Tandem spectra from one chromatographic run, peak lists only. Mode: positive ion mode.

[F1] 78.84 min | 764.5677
mz,intensity
623.645,100
746.810,27
747.645,24
378.295,18
184.073,16
521.599,13
493.529,12
705.562,11
629.465,8
564.473,8
640.732,7
721.599,6
547.524,6
185.059,5
722.526,5
186.144,4
520.377,4
337.175,4

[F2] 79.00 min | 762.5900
mz,intensity
184.007,100
185.008,25
577.594,24
186.110,11
621.640,7

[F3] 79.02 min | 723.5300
mz,intensity
599.562,100
706.598,24
664.537,17
705.576,8
597.487,7
663.537,7
364.310,7
600.494,7
625.559,6
681.547,4
608.445,4
365.309,4
359.296,4
577.592,4

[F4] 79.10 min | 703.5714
mz,intensity
183.992,100
685.603,25
364.277,16
365.229,15
695.236,6
339.303,5

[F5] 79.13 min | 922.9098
mz,intensity
905.456,100
577.607,53
837.680,47
603.631,26
565.522,21
663.621,20
677.713,19
651.650,14
282.995,13
641.824,12
623.477,10
863.864,9
639.594,9
887.672,9
595.154,7
386.273,7
478.320,7
751.606,7

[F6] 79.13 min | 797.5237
mz,intensity
459.244,100
184.072,69
339.287,68
120.965,17
441.232,17
797.526,9
185.076,8
195.001,7
361.267,7
236.026,6
551.325,5

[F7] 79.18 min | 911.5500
mz,intensity
651.572,100
282.971,33
629.642,18
650.593,12
669.574,8
649.645,6

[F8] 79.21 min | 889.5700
mz,intensity
629.530,100
283.159,44
628.629,28
804.424,22
758.756,22
286.989,18
627.545,18
590.631,14
284.083,13
505.384,12
425.389,11
285.001,11
341.688,9
774.653,9
601.674,9
607.699,9
871.023,8
630.789,8

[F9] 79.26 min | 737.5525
mz,intensity
263.319,100
663.531,56
613.645,48
184.078,19
719.677,18
581.617,16
677.555,15
691.785,14
601.542,14
319.229,11
447.269,11
438.088,11
591.684,11
547.620,9
431.480,9
401.216,8
513.497,7
726.293,7

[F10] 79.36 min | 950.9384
mz,intensity
865.588,100
605.637,84
933.840,81
651.788,64
691.553,49
551.479,46
603.650,46
689.638,44
298.942,44
866.682,40
475.351,37
441.462,30
679.884,28
677.745,28
663.781,28
819.682,27
604.698,23
917.061,22

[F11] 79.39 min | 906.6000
mz,intensity
646.591,100
821.721,86
847.604,54
605.653,48
770.696,45
607.702,43
889.815,40
287.093,29
863.540,25
645.625,24
551.620,21
624.608,18
606.628,18
784.584,16
661.998,15
834.502,15
761.796,14
311.375,14

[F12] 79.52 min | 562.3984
mz,intensity
544.431,100
545.318,24
503.056,16
279.334,16
255.267,14
554.005,14
427.279,13
280.338,11
251.761,10
377.874,10
371.128,10
518.398,10
490.157,8
283.074,7
262.116,7
462.360,7
312.301,7
367.098,6

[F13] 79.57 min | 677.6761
mz,intensity
660.530,100
659.664,59
617.629,54
661.424,42
393.394,37
267.294,21
325.333,20
621.542,14
669.007,14
308.326,14
375.374,13
618.595,12
183.219,12
370.429,10
557.603,8
184.160,7
355.403,7
221.262,7

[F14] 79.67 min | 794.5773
mz,intensity
653.575,100
184.032,96
523.596,60
735.653,58
549.629,42
521.471,30
777.502,23
776.538,21
551.651,20
537.587,18
495.530,14
734.958,12
614.776,12
459.406,11
577.600,10
632.745,10
535.572,8
509.623,6

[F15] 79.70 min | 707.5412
mz,intensity
184.081,100
581.500,26
185.095,17
606.602,7
566.589,6
592.509,6
454.310,6
583.641,5
649.430,5
186.055,5
689.753,5
469.291,4
637.313,4

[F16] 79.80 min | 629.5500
mz,intensity
341.292,100
342.300,35
345.242,26
343.261,22
271.250,7
289.255,6
612.503,5

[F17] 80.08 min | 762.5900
mz,intensity
184.048,100
185.025,28
577.629,22
186.007,9
744.800,5
378.328,5

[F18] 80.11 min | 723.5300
mz,intensity
599.511,100
664.585,22
723.536,18
706.657,16
705.634,14
365.280,10
608.565,7
299.806,7
597.380,7
292.315,5
663.525,5
680.593,5
625.532,5

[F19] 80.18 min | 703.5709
mz,intensity
183.988,100
685.618,20
364.201,17
365.276,15
340.285,5
695.482,5

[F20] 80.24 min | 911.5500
mz,intensity
651.635,100
282.938,36
629.663,16
650.563,10
649.591,8
669.795,4

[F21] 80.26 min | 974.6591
mz,intensity
958.173,100
889.576,65
473.351,38
655.543,36
844.154,32
718.863,27
625.680,25
561.547,23
636.483,20
656.730,18
629.889,17
653.724,13
934.931,13
838.631,11
789.231,11
295.094,11
812.214,10
938.687,9

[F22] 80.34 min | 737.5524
mz,intensity
263.289,100
475.284,36
720.393,31
663.477,25
613.760,24
184.031,18
273.295,14
620.581,14
719.276,13
455.319,13
321.394,11
519.344,11
552.599,10
601.643,9
360.431,9
591.722,9
664.602,8
473.474,8

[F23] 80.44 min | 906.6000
mz,intensity
821.575,100
646.512,69
605.643,67
607.710,52
889.864,50
604.684,40
606.658,35
633.689,35
645.505,19
847.847,15
624.695,13
888.546,13
643.556,13
463.145,12
761.697,12
286.986,11
577.915,9
578.804,7

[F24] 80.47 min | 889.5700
mz,intensity
629.586,100
282.948,51
607.763,39
623.539,33
758.635,27
804.540,21
627.834,19
872.868,16
605.704,13
590.591,12
505.266,11
589.557,11
628.635,11
722.671,10
871.561,9
604.588,9
591.750,8
603.683,8

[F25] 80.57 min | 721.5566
mz,intensity
184.023,100
595.482,92
606.547,54
661.550,25
704.488,20
185.025,18
597.664,13
469.271,12
605.812,9
575.514,7
580.775,6
621.454,5
703.796,5
596.469,4
691.503,4
660.700,4

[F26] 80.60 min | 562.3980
mz,intensity
544.681,100
545.417,51
535.098,28
554.176,26
526.762,22
268.257,18
337.232,17
478.474,15
491.552,12
468.318,12
532.972,12
233.262,11
250.270,11
416.339,11
502.527,11
312.326,9
332.272,9
278.245,9

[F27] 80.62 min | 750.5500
mz,intensity
364.324,100
390.340,62
387.268,40
392.314,26
732.655,24
609.641,20
361.240,10
359.443,6
626.737,6
365.306,5
366.293,5

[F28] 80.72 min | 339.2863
mz,intensity
265.212,100
322.401,65
321.337,50
247.197,38
135.159,33
304.262,29
121.063,22
303.352,19
109.079,17
149.164,16
125.155,10
283.218,8
177.155,8
163.171,8
191.178,6
209.196,6
165.167,5
123.100,4

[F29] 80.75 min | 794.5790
mz,intensity
523.547,100
184.003,76
653.578,59
549.579,51
735.593,47
521.433,35
777.739,33
535.628,25
459.266,19
457.287,18
509.526,14
537.572,10
736.579,10
551.634,9
679.539,7
776.808,7
439.243,7
264.240,6

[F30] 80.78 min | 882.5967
mz,intensity
622.598,100
600.575,59
599.594,55
625.766,36
283.049,32
621.822,31
286.999,29
626.614,29
797.739,22
603.583,20
795.636,19
598.859,19
609.542,19
608.758,18
623.677,18
823.858,16
537.591,15
639.531,12

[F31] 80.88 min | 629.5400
mz,intensity
341.293,100
342.281,42
345.262,25
343.276,23
271.187,10
289.278,7
555.550,6
267.276,5
201.129,4

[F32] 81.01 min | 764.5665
mz,intensity
623.556,100
184.015,31
378.325,25
705.584,22
387.227,20
579.730,17
746.864,15
493.536,12
521.592,11
519.485,9
185.030,9
721.557,9
467.538,8
747.545,8
652.779,8
578.668,7
666.542,7
629.239,6

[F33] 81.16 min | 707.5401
mz,intensity
184.040,100
581.495,17
185.013,16
689.504,14
583.747,8
469.427,7
672.110,6
580.390,6
648.604,6
561.698,6
592.468,5
566.621,5
186.121,4
497.370,4

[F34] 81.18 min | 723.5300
mz,intensity
599.599,100
706.617,33
664.523,17
705.780,14
663.587,10
597.448,10
681.708,8
359.216,7
364.368,6
625.559,6
667.678,5
714.755,5
688.546,5
577.590,5
379.335,4
608.686,4
591.457,4
299.308,4

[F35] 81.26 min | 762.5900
mz,intensity
184.039,100
577.610,28
185.034,22
185.974,9
621.702,5
378.301,4

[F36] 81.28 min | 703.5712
mz,intensity
184.006,100
685.715,21
365.261,12
364.321,9
605.559,6

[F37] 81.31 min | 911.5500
mz,intensity
651.574,100
282.995,28
629.678,17
650.612,9
649.554,4
669.640,4

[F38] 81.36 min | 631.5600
mz,intensity
631.563,100
341.277,83
613.583,31
342.301,24
347.369,23
343.408,18
265.300,14
273.256,13
291.263,13
614.791,10
558.777,9
497.407,8
575.562,8
557.659,8
219.132,6
595.626,5
149.096,5
344.315,5

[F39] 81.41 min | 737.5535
mz,intensity
263.273,100
663.565,56
719.700,54
591.569,25
607.297,19
519.414,16
592.777,15
339.275,14
475.216,13
401.324,12
622.436,11
614.521,11
694.938,11
695.575,11
601.648,11
681.396,9
184.026,8
679.587,8

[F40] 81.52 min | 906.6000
mz,intensity
821.678,100
605.636,65
607.737,44
889.865,44
646.562,42
847.895,36
635.839,30
577.625,23
287.046,22
888.769,20
624.534,18
862.804,18
720.729,16
770.730,16
604.440,14
703.618,14
578.288,12
283.258,11

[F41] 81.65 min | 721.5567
mz,intensity
184.001,100
595.457,63
606.465,31
704.666,24
661.488,23
469.235,10
185.038,10
580.637,9
703.691,9
581.303,8
597.578,8
623.510,6
596.384,5
706.182,4

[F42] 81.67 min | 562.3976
mz,intensity
544.611,100
545.388,40
418.418,21
504.177,18
506.471,14
524.095,11
265.276,11
477.420,11
431.324,10
464.365,10
280.319,10
224.181,9
300.358,9
502.963,8
402.352,8
499.570,7
279.341,7
281.250,6

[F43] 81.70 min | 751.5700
mz,intensity
364.231,100
365.289,99
733.484,75
388.328,60
391.269,31
392.429,30
610.626,27
277.326,25
387.326,25
393.365,24
619.425,24
390.363,22
627.584,22
463.391,20
269.746,18
628.623,15
360.318,14
734.697,14

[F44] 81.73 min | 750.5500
mz,intensity
364.249,100
390.371,52
387.338,51
392.302,20
732.396,20
609.607,14
361.220,11
707.648,10
366.299,6
184.060,6
626.678,5
266.199,4
386.340,4

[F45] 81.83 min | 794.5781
mz,intensity
184.013,100
653.672,77
523.567,77
735.611,59
794.574,40
495.488,30
549.616,29
776.410,25
521.587,24
537.653,19
551.520,15
509.582,14
777.556,11
459.314,10
463.327,10
535.533,9
563.631,9
614.725,8

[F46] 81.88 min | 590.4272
mz,intensity
573.444,100
572.707,20
555.131,7
530.614,5

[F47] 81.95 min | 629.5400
mz,intensity
341.279,100
342.283,37
345.238,32
343.279,17
271.232,7
267.248,7
289.342,5

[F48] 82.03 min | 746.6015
mz,intensity
184.029,100
605.594,72
703.631,13

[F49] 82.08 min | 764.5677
mz,intensity
623.561,100
521.632,47
378.175,42
493.470,37
579.592,35
581.619,24
705.537,22
746.461,21
747.734,18
380.243,15
683.608,14
435.261,13
186.088,12
403.333,12
609.585,12
721.839,11
410.423,11
461.778,11

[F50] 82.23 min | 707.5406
mz,intensity
184.025,100
185.075,15
689.611,8
583.539,7
592.555,6
581.325,6
620.586,5
566.556,4
455.257,4

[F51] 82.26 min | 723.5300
mz,intensity
599.595,100
664.458,28
706.565,22
364.259,10
625.649,9
597.425,9
705.640,8
596.813,7
577.642,4

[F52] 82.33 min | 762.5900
mz,intensity
184.008,100
185.001,42
577.622,32
186.047,15
378.342,6
745.562,5
744.705,4

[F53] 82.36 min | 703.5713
mz,intensity
183.994,100
685.666,20
365.315,13
364.351,12
605.614,6
695.706,5
340.313,4

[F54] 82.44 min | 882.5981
mz,intensity
622.615,100
599.568,62
600.651,49
286.962,38
625.521,36
283.064,35
797.566,22
608.701,21
864.799,21
621.611,19
598.909,18
626.556,16
597.468,16
579.552,15
288.199,14
823.692,11
610.817,9
602.554,9

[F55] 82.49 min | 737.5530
mz,intensity
719.665,100
663.554,87
601.487,78
475.367,52
591.710,37
625.612,33
679.529,31
275.280,29
583.436,29
519.371,27
335.260,24
597.453,23
509.559,23
541.496,22
602.503,21
401.480,19
387.102,18
647.375,15

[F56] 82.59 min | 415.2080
mz,intensity
119.029,100
295.095,28
277.105,11
127.055,6
397.311,6
133.086,4

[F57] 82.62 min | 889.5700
mz,intensity
629.712,100
758.612,91
505.315,49
282.957,48
628.637,41
607.619,35
772.568,33
871.608,31
825.444,30
872.952,28
590.633,23
605.628,21
287.036,19
606.503,18
627.526,18
804.725,17
441.192,17
284.912,16

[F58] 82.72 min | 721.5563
mz,intensity
184.035,100
595.439,57
606.563,32
661.585,21
597.399,11
704.559,9
703.683,9
185.228,8
706.020,7
469.347,6
592.585,5
475.407,4

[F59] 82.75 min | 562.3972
mz,intensity
544.686,100
545.653,57
237.294,32
516.423,32
279.153,30
325.336,28
521.299,26
426.160,26
553.182,25
475.548,24
502.502,23
380.293,23
410.397,21
280.136,21
149.189,20
543.720,19
377.436,18
503.280,16

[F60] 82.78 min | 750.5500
mz,intensity
364.237,100
390.250,88
387.401,77
732.661,68
392.390,43
609.661,33
626.565,22
361.288,17
366.327,11
690.678,7
510.382,7
365.277,7
359.262,7
733.553,7
479.512,6
184.163,6
448.378,6
707.565,5

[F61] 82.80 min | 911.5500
mz,intensity
651.553,100
282.984,27
629.554,16
650.593,7
669.580,4

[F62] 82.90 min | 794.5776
mz,intensity
523.546,100
653.633,81
735.593,64
184.056,61
521.572,41
549.606,29
535.569,18
495.578,18
459.349,16
537.509,15
577.485,14
776.876,13
457.378,13
614.792,12
509.467,11
777.750,11
551.694,7
493.559,6

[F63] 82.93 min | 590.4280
mz,intensity
573.428,100
572.437,9
530.343,7
574.568,5
531.098,5
335.027,4
359.356,4

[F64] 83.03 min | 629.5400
mz,intensity
341.274,100
342.342,35
345.318,24
343.357,21
271.262,11
289.273,7
270.292,5
612.577,4

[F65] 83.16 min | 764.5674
mz,intensity
623.555,100
493.520,16
184.017,16
746.596,14
705.497,12
721.532,10
747.481,7
378.079,5
605.737,5
728.406,5
729.574,5
591.521,4
706.875,4
459.716,4
702.855,4

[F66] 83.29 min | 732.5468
mz,intensity
184.018,100
715.707,14
591.639,9

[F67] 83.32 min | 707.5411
mz,intensity
183.989,100
185.092,46
689.584,45
592.463,24
583.469,15
561.544,15
581.271,12
427.326,11
690.517,8
566.568,8
684.775,8
246.231,7
227.223,6
186.054,6
567.209,6
455.029,6
534.346,6
261.101,5

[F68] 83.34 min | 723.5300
mz,intensity
599.578,100
706.564,19
625.583,17
705.643,11
664.636,11
608.504,9
607.501,8
664.020,7
365.274,6
595.330,5
606.105,5
712.584,4

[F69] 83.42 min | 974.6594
mz,intensity
655.622,100
937.578,85
838.977,85
843.693,75
789.333,65
703.017,58
627.606,54
711.032,47
661.793,43
606.863,28
842.759,26
703.820,25
628.275,22
794.851,22
578.090,20
916.692,19
311.307,19
492.270,15

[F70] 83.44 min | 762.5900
mz,intensity
184.011,100
577.549,30
185.012,28
186.038,12
744.527,7
378.408,5

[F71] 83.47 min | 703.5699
mz,intensity
184.017,100
685.560,15
364.205,10
365.210,9
686.546,4

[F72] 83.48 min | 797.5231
mz,intensity
459.244,100
339.287,76
184.072,55
120.965,17
441.237,16
195.001,11
797.518,9
185.075,6
135.083,5
95.085,4
236.027,4

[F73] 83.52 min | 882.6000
mz,intensity
622.544,100
600.592,40
287.078,29
581.729,24
823.808,24
283.143,22
599.656,22
621.505,13
577.652,11
537.755,10
864.922,10
580.824,9
865.922,9
853.763,8
625.534,7
626.643,7
623.494,7
640.650,7

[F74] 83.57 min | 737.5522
mz,intensity
263.299,100
719.915,60
663.558,20
301.243,18
475.466,17
601.629,14
184.038,13
613.617,12
666.613,11
677.355,9
566.227,9
695.514,9
596.962,8
361.382,7
551.630,7
441.273,7
678.142,6
642.322,6

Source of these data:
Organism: Homo sapiens
Acquired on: LTQ Orbitrap Velos
Preparation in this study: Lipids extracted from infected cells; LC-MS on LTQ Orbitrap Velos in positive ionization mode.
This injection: time: 72 h post-infection; method: lipidomics, positive ionization, LTQ Orbitrap Velos; strain: 2B4; material: cells; dose: MOI 5; treatment: icSARS-CoV delta ORF6 mutant infection
Data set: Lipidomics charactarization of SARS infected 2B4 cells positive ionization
